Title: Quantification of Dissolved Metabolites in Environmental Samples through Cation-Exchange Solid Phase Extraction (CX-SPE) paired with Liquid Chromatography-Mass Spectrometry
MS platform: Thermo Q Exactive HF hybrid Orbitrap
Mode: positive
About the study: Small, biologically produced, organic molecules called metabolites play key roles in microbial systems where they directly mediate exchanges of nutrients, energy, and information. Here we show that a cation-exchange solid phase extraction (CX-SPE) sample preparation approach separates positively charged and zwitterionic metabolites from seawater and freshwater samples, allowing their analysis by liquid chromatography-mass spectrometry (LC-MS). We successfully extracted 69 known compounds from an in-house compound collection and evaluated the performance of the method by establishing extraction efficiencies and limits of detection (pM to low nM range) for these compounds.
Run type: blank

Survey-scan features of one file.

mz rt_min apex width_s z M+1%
421.111 2.27 2.2e5 5 - -
115.087 2.27 2.1e5 5 - -
165.114 2.27 2.1e5 7 - -
176.071 2.27 2.0e5 21 - -
171.113 2.28 2.1e6 570 - -
95.061 2.33 3.5e6 99 - -
250.051 2.35 3.4e5 39 - -
225.207 2.35 1.9e5 50 - -
316.064 2.36 2.7e5 12 1 17
138.055 2.39 4.3e5 17 - -
445.165 2.49 5.6e5 37 1 16
96.045 2.55 3.5e5 12 1 6
172.076 2.57 4.2e5 28 1 13
202.180 2.61 4.6e5 22 - -
146.060 2.69 2.4e5 22 1 10
382.130 2.69 2.1e5 192 - -
141.037 2.71 3.0e5 34 - -
354.099 2.72 3.8e5 179 - -
144.982 2.89 1.7e6 13 1 4
411.989 2.89 5.6e5 15 1 7
429.016 2.89 4.7e5 15 - -
233.915 2.89 2.8e5 8 - -
353.936 2.89 2.4e5 15 - -
456.027 2.89 2.1e5 16 - -
431.014 2.89 1.8e5 16 - -
162.009 2.91 4.7e5 14 1 5
235.913 2.91 2.4e5 8 - -
250.942 2.91 2.0e5 8 - -
252.940 2.91 1.9e5 8 - -
96.045 2.96 3.7e5 17 1 6
258.087 2.99 1.2e6 8 1 5
176.034 2.99 1.8e5 7 - -
69.045 3.00 2.3e5 12 - -
296.046 3.02 9.0e5 243 - -
144.102 3.04 6.6e5 29 - -
85.077 3.10 4.1e5 4 - -
239.176 3.16 6.1e5 32 1 14
124.076 3.38 3.4e5 27 - -
85.077 3.52 3.5e5 4 - -
255.112 3.66 3.6e5 10 1 10
215.110 3.66 1.8e5 61 - -
171.084 3.71 2.5e6 13 1 8
153.074 3.71 1.6e6 14 1 9
176.001 3.77 4.6e5 4 - -
174.113 3.82 4.1e5 27 1 12
124.040 3.85 2.1e5 37 - -
266.175 3.88 1.9e5 13 1 20
150.113 3.90 8.3e5 5 1 6
116.071 3.93 9.7e5 20 - -
309.041 4.01 2.3e6 203 - -
110.060 4.10 2.3e5 29 - -
88.076 4.27 5.8e5 23 1 5
87.092 4.57 3.9e5 4 - -
273.089 4.89 3.7e5 29 1 15
96.045 5.09 5.7e6 16 1 0
97.048 5.11 3.1e5 16 - -
136.062 5.11 1.9e5 23 - -
130.159 5.48 2.3e5 68 - -
180.109 5.54 6.9e5 33 - -
383.218 5.54 3.2e5 326 - -
319.055 5.60 3.5e5 35 1 8
257.153 5.62 4.9e5 29 - -
250.988 5.64 1.9e6 287 1 2
117.114 5.64 1.1e6 35 1 5
107.967 5.64 5.0e5 31 - -
400.244 5.64 1.8e5 297 1 25
174.137 5.76 2.5e5 13 1 11
125.082 6.33 3.9e5 265 - -
412.390 6.35 2.3e5 4 - -
274.274 6.35 2.1e5 472 - -
87.092 6.35 1.9e5 4 - -
61.040 6.38 2.1e5 17 - -
225.033 6.57 7.7e5 14 - -
188.092 6.67 3.1e5 22 - -
445.165 6.68 7.0e5 39 1 18
128.954 6.68 2.0e5 68 - -
250.051 6.70 3.6e5 67 - -
130.159 6.74 2.5e5 86 - -
87.092 6.79 4.1e5 3 - -
225.207 6.82 1.8e5 159 - -
214.100 6.96 3.4e5 267 - -
318.123 7.01 7.3e5 14 1 11
202.017 7.01 5.8e5 9 1 7
287.007 7.01 3.1e5 16 1 12
194.085 7.01 2.7e5 171 - -
212.095 7.03 4.4e7 616 1 7
245.981 7.03 3.8e5 17 1 9
75.056 7.04 2.6e5 77 - -
60.045 7.06 4.5e5 233 - -
423.183 7.12 5.7e5 445 - -
75.056 7.15 2.9e5 24 - -
96.064 7.21 2.2e5 171 - -
368.099 7.23 4.9e5 1006 - -
431.287 7.32 2.9e5 13 1 22
373.234 7.32 2.2e5 16 1 20
127.073 7.32 1.9e5 30 - -
229.126 7.34 2.6e5 24 - -
247.136 7.45 2.5e5 25 1 16
104.071 7.51 4.7e5 98 - -
186.124 7.52 1.5e6 190 - -
91.030 7.52 3.0e5 108 - -
87.092 7.54 1.2e6 3 - -
101.071 7.54 6.4e5 4 - -
111.092 7.54 5.8e5 4 - -
73.077 7.54 5.0e5 4 - -
98.072 7.54 3.3e5 5 - -
85.077 7.54 2.9e5 4 - -
60.058 7.57 4.3e5 57 - -
60.045 7.58 6.9e5 23 - -
180.008 7.62 1.4e6 17 - -
181.011 7.63 8.1e7 17 1 3
239.065 7.63 1.1e6 16 1 6
119.992 7.63 1.9e5 17 - -
213.123 7.65 6.6e5 210 - -
367.094 7.68 7.9e6 1015 - -
60.058 7.71 3.8e5 8 - -
118.087 7.80 1.5e6 18 1 6
431.287 7.88 2.5e5 10 1 27
373.234 7.88 1.8e5 11 1 25
291.112 7.89 2.8e5 10 1 12
60.058 7.91 3.6e5 7 - -
230.048 8.21 2.8e6 14 1 10
231.134 8.29 2.5e5 214 - -
412.390 8.30 2.4e5 6 - -
60.058 8.38 4.2e5 29 - -
128.954 8.43 2.6e5 88 - -
139.050 8.43 1.9e5 14 - -
194.118 8.52 9.8e5 18 1 11
183.048 8.63 5.3e5 13 1 11
199.038 8.63 2.2e5 9 - -
197.040 8.63 2.1e5 9 - -
100.076 8.65 2.0e5 167 - -
60.058 8.70 4.3e5 5 - -
60.045 8.74 7.5e5 72 - -
236.149 8.76 2.3e5 14 1 11
122.081 8.85 8.8e5 12 1 4
446.169 8.90 3.1e5 69 - -
234.077 8.95 6.0e6 222 1 7
128.954 9.00 3.1e5 29 - -
60.058 9.03 4.7e5 24 - -
412.390 9.04 3.1e5 4 - -
236.073 9.06 2.9e5 215 1 9
270.148 9.10 2.1e6 252 1 10
183.965 9.12 2.6e5 10 - -
395.053 9.12 2.1e5 9 1 9
224.128 9.21 4.8e5 12 1 12
339.621 9.26 2.0e5 91 - -
250.051 9.28 8.7e5 205 - -
205.090 9.28 4.8e5 13 1 10
91.030 9.28 2.4e5 390 - -
445.165 9.32 1.9e6 120 - -
128.954 9.32 3.8e5 14 - -
194.118 9.39 1.3e7 14 1 12
135.044 9.39 2.0e5 14 - -
111.092 9.40 7.4e6 3 - -
97.077 9.40 3.8e6 4 - -
112.087 9.40 3.6e6 6 1 5
181.012 9.40 2.6e6 4 - -
113.108 9.40 1.9e6 3 - -
124.087 9.40 1.8e6 7 1 7
126.103 9.40 1.4e6 4 - -
114.103 9.40 1.4e6 3 - -
129.103 9.40 1.1e6 3 - -
110.072 9.40 9.4e5 6 1 5
99.092 9.40 8.7e5 4 - -
115.087 9.40 7.8e5 4 - -
140.082 9.40 7.6e5 4 - -
109.076 9.40 7.2e5 7 1 6
128.119 9.40 7.1e5 3 - -
154.098 9.40 6.6e5 4 - -
136.087 9.40 6.2e5 4 - -
122.072 9.40 5.8e5 4 - -
127.087 9.40 5.8e5 4 - -
153.114 9.40 5.3e5 3 - -
151.098 9.40 5.1e5 4 - -
144.113 9.40 5.0e5 4 - -
137.082 9.40 4.9e5 4 - -
138.103 9.40 4.7e5 4 - -
150.103 9.40 4.5e5 4 - -
125.082 9.40 4.5e5 15 - -
169.109 9.40 4.2e5 4 - -
168.113 9.40 4.1e5 4 - -
142.098 9.40 4.0e5 4 - -
139.098 9.40 3.8e5 4 - -
125.071 9.40 3.6e5 7 - -
165.114 9.40 3.6e5 6 - -
155.129 9.40 3.5e5 3 - -
163.098 9.40 3.5e5 4 - -
125.108 9.40 3.5e5 5 - -
99.056 9.40 3.5e5 7 - -
140.118 9.40 3.5e5 4 - -
126.066 9.40 3.2e5 4 - -
145.097 9.40 3.1e5 4 - -
128.082 9.40 3.0e5 6 - -
123.067 9.40 2.8e5 4 - -
179.093 9.40 2.7e5 4 - -
99.067 9.40 2.6e5 4 - -
152.118 9.40 2.6e5 4 - -
167.093 9.40 2.6e5 4 - -
149.082 9.40 2.5e5 5 - -
156.077 9.40 2.5e5 15 - -
208.120 9.40 2.3e5 3 - -
154.134 9.40 2.3e5 5 - -
158.129 9.40 2.3e5 3 - -
178.109 9.40 2.2e5 4 - -
170.093 9.40 2.2e5 5 - -
170.129 9.40 2.2e5 3 - -
166.098 9.40 2.2e5 7 - -
300.069 9.40 2.2e5 4 - -
139.087 9.40 2.2e5 4 - -
157.109 9.40 2.1e5 4 - -
190.109 9.40 2.1e5 5 - -
177.114 9.40 2.0e5 5 - -
184.108 9.40 2.0e5 4 - -
172.108 9.40 2.0e5 4 - -
143.118 9.40 2.0e5 4 - -
164.093 9.40 1.9e5 6 - -
152.082 9.40 1.9e5 6 - -
175.098 9.40 1.8e5 4 - -
87.092 9.42 1.1e7 4 - -
73.077 9.42 4.8e6 4 - -
101.071 9.42 4.4e6 4 - -
85.077 9.42 2.4e6 4 - -
98.072 9.42 2.3e6 4 1 5
83.061 9.42 2.3e6 596 1 4
130.098 9.42 8.1e5 4 - -
103.087 9.42 6.3e5 4 - -
102.067 9.42 6.2e5 4 - -
60.058 9.42 5.2e5 17 - -
113.071 9.42 5.0e5 5 - -
117.103 9.42 3.8e5 4 - -
100.087 9.42 3.8e5 4 - -
75.056 9.42 3.7e5 114 - -
116.082 9.42 3.6e5 4 - -
89.072 9.42 3.5e5 4 - -
155.093 9.42 3.1e5 4 - -
131.082 9.42 2.9e5 4 - -
117.066 9.42 2.8e5 4 - -
84.056 9.42 2.7e5 4 - -
70.066 9.42 2.5e5 5 - -
141.102 9.42 2.1e5 6 - -
114.067 9.42 2.1e5 4 - -
86.061 9.42 2.0e5 54 - -
117.114 9.43 5.3e5 18 - -
153.090 9.49 2.7e5 15 - -
292.036 9.51 2.0e5 26 - -
245.186 9.53 6.0e6 11 1 13
104.107 9.53 1.6e6 28 - -
86.097 9.56 2.5e6 28 1 6
229.097 9.60 2.2e5 8 - -
368.042 9.60 2.2e5 10 1 11
88.076 9.65 2.8e5 300 - -
106.087 9.67 1.1e6 16 1 5
111.092 9.74 1.3e6 8 - -
97.077 9.74 7.9e5 8 - -
98.072 9.74 6.3e5 9 - -
181.012 9.74 4.4e5 9 - -
88.076 9.74 2.6e5 48 - -
114.103 9.74 2.4e5 8 - -
140.082 9.74 1.9e5 9 - -
113.108 9.76 3.6e5 8 - -
73.077 9.81 1.2e6 8 1 3
85.077 9.81 5.2e5 8 1 5
99.092 9.81 1.9e5 8 - -
87.092 9.82 2.3e6 8 1 4
101.071 9.82 9.4e5 8 1 5
129.103 9.82 2.1e5 9 - -
115.087 9.82 2.0e5 9 - -
60.058 9.84 5.0e5 12 - -
89.035 9.93 2.2e5 10 - -
98.072 10.00 2.6e5 17 - -
60.058 10.04 4.9e5 15 - -
130.123 10.04 2.0e5 207 - -
62.061 10.22 3.0e5 425 - -
62.983 10.22 2.0e5 202 - -
60.058 10.23 5.1e5 23 - -
104.071 10.31 7.3e5 207 - -
275.992 10.33 2.6e5 11 1 10
87.092 10.47 1.0e6 6 - -
130.047 10.60 7.3e5 12 1 3
60.058 10.60 4.9e5 8 - -
87.092 10.79 9.3e5 4 - -
111.092 10.79 5.0e5 8 1 7
101.071 10.79 4.6e5 13 1 4
60.058 10.86 4.8e5 7 - -
60.058 10.94 4.9e5 6 - -
60.058 11.04 4.8e5 8 - -
88.076 11.13 1.8e5 11 - -
111.092 11.17 3.8e5 15 - -
60.058 11.18 4.7e5 5 - -
87.092 11.25 6.5e5 4 1 5
85.077 11.25 2.1e5 16 - -
60.058 11.46 5.2e5 20 - -
353.056 11.52 1.9e6 18 1 12
375.038 11.52 3.5e5 18 1 11
87.092 11.59 5.2e5 4 - -
60.058 11.63 5.2e5 11 - -
146.093 11.65 2.9e5 11 - -
117.114 11.72 2.3e5 58 - -
130.159 11.73 1.9e5 115 - -
60.058 11.76 4.7e5 10 - -
87.092 11.93 2.3e5 9 - -
60.058 12.13 4.9e5 20 - -
60.058 12.31 5.1e5 15 - -
347.139 12.39 2.2e5 18 1 14
377.146 12.67 1.3e6 12 1 1
399.128 12.67 2.2e5 12 - -
372.191 12.70 9.8e5 12 - -
60.058 12.72 5.1e5 17 - -
189.005 12.87 3.9e5 12 1 5
167.023 12.87 2.3e5 10 - -
60.058 12.88 4.9e5 9 - -
173.031 12.92 2.5e5 12 - -
168.946 13.18 1.9e5 91 - -
128.954 13.29 2.3e6 162 - -
60.058 13.33 4.4e5 5 - -
73.077 13.43 6.5e5 5 1 3
85.077 13.43 2.1e5 5 - -
87.092 13.44 1.1e6 5 1 5
111.092 13.44 5.6e5 4 1 7
97.077 13.44 3.6e5 5 1 6
113.108 13.44 1.8e5 5 - -
60.058 13.49 4.7e5 9 - -
60.058 13.54 4.5e5 6 - -
144.928 13.77 2.5e5 157 - -
60.058 13.82 4.7e5 14 - -
62.983 13.86 3.2e5 234 - -
234.918 13.86 2.6e5 88 - -
60.058 13.87 4.8e5 11 - -
62.061 13.87 2.5e5 66 - -
164.921 14.24 2.1e5 61 - -
179.035 14.33 1.9e5 311 - -
268.947 14.42 2.5e5 22 1 9
448.959 14.51 3.2e5 13 1 17
465.985 14.51 2.4e5 13 1 19
319.107 14.53 9.2e6 13 1 11
246.965 14.53 1.2e6 19 - -
470.941 14.53 9.1e5 14 1 17
287.991 14.53 6.3e5 17 1 10
117.114 14.53 5.0e5 90 1 5
60.065 14.59 2.4e6 785 - -
60.058 14.59 7.6e5 449 1 9
87.092 14.71 7.4e5 4 - -
128.954 14.73 9.6e5 15 - -
164.921 14.84 7.5e5 13 - -
284.870 14.86 1.9e5 10 - -
142.939 14.91 7.6e5 38 - -
335.102 14.93 2.5e5 10 1 11
102.092 14.93 1.8e5 53 - -
257.092 14.94 4.9e5 9 1 6
133.028 15.01 6.6e5 10 - -
137.983 15.01 4.2e5 14 - -
215.081 15.02 5.0e6 13 1 6
270.148 15.12 3.1e6 13 1 9
262.888 15.12 7.0e5 15 - -
382.837 15.12 2.6e5 12 - -
284.870 15.19 1.9e5 21 - -
164.921 15.29 8.1e5 108 - -
204.913 15.31 2.4e5 144 - -
87.092 15.65 2.8e5 4 - -
87.092 17.16 2.6e5 4 - -
168.946 20.45 2.7e5 303 - -
128.954 20.84 2.9e6 367 - -
144.928 21.06 2.3e5 366 - -
234.918 21.24 3.7e5 219 - -
179.035 21.34 2.0e5 242 - -
62.983 21.42 3.7e5 379 - -
87.092 21.52 6.2e6 3 - -
85.077 21.52 4.6e6 3 - -
111.092 21.52 3.3e6 4 - -
103.087 21.52 2.2e6 4 - -
73.077 21.52 2.1e6 5 - -
126.103 21.52 1.5e6 4 - -
97.077 21.52 1.3e6 4 - -
70.066 21.52 9.1e5 3 - -
109.076 21.52 7.0e5 4 - -
113.108 21.52 6.4e5 4 - -
119.082 21.52 5.2e5 4 - -
100.087 21.52 5.2e5 4 - -
117.103 21.52 4.9e5 4 - -
89.072 21.52 4.4e5 4 - -
139.098 21.52 4.4e5 5 - -
99.092 21.52 4.3e5 3 - -
142.098 21.52 4.2e5 4 - -
127.087 21.52 4.2e5 4 - -
115.087 21.52 4.2e5 4 - -
128.082 21.52 3.5e5 3 - -
96.056 21.52 3.4e5 3 - -
154.098 21.52 3.3e5 3 - -
151.098 21.52 3.1e5 4 - -
138.103 21.52 2.8e5 4 - -
150.103 21.52 2.8e5 6 - -
101.108 21.52 2.7e5 3 - -
129.102 21.52 2.6e5 5 - -
165.114 21.52 2.3e5 4 - -
140.118 21.52 2.2e5 5 - -
96.081 21.52 2.0e5 4 - -
131.082 21.52 1.8e5 4 - -
112.051 21.55 2.0e5 5 - -
